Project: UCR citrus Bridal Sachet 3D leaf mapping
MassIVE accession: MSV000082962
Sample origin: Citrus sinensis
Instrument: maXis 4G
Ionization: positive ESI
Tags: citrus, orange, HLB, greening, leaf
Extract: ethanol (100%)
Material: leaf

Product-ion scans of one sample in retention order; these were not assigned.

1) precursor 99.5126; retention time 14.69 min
| m/e | Abund |
| ---: | ---: |
| 97.0105 | 100 |
| 98.0080 | 87 |
| 88.0034 | 84 |
| 89.0027 | 48 |
| 87.0034 | 32 |

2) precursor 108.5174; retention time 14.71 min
| m/e | Abund |
| ---: | ---: |
| 87.0052 | 100 |
| 98.0131 | 34 |
| 86.9782 | 32 |
| 105.0117 | 26 |
| 97.0387 | 21 |
| 96.0105 | 19 |
| 86.0073 | 15 |
| 107.0099 | 14 |
| 97.9547 | 13 |
| 80.9389 | 12 |

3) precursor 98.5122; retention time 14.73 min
| m/e | Abund |
| ---: | ---: |
| 96.0078 | 100 |
| 87.0049 | 53 |
| 89.9638 | 27 |
| 88.0045 | 25 |
| 97.0100 | 24 |
| 88.0236 | 22 |
| 89.0048 | 18 |
| 90.0808 | 15 |

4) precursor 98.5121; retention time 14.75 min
| m/e | Abund |
| ---: | ---: |
| 96.0093 | 100 |
| 87.0045 | 85 |
| 95.0115 | 15 |
| 90.9474 | 13 |
| 86.0037 | 6 |
| 77.9985 | 5 |
| 97.0103 | 4 |

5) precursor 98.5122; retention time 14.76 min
| m/e | Abund |
| ---: | ---: |
| 87.0047 | 100 |
| 96.0088 | 65 |
| 88.0049 | 14 |
| 86.0060 | 12 |
| 97.0102 | 10 |
| 86.9371 | 6 |
| 83.0019 | 6 |
| 76.0189 | 5 |
| 94.9456 | 2 |

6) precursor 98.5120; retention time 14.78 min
| m/e | Abund |
| ---: | ---: |
| 96.0091 | 100 |
| 87.0041 | 88 |
| 97.0094 | 49 |
| 88.1140 | 9 |
| 95.0115 | 7 |
| 78.9997 | 7 |
| 77.9870 | 7 |
| 88.0060 | 6 |
| 89.9475 | 5 |
| 78.0002 | 4 |
| 90.9472 | 4 |

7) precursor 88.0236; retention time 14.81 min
| m/e | Abund |
| ---: | ---: |
| 86.0093 | 100 |
| 79.0202 | 57 |
| 78.0279 | 55 |
| 78.0001 | 40 |

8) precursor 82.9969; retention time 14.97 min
| m/e | Abund |
| ---: | ---: |
| 78.0024 | 100 |

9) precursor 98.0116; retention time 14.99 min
| m/e | Abund |
| ---: | ---: |
| 87.0044 | 100 |
| 96.0091 | 36 |
| 78.0015 | 12 |
| 90.9483 | 11 |
| 74.9412 | 7 |
| 88.0044 | 6 |
| 95.0115 | 6 |
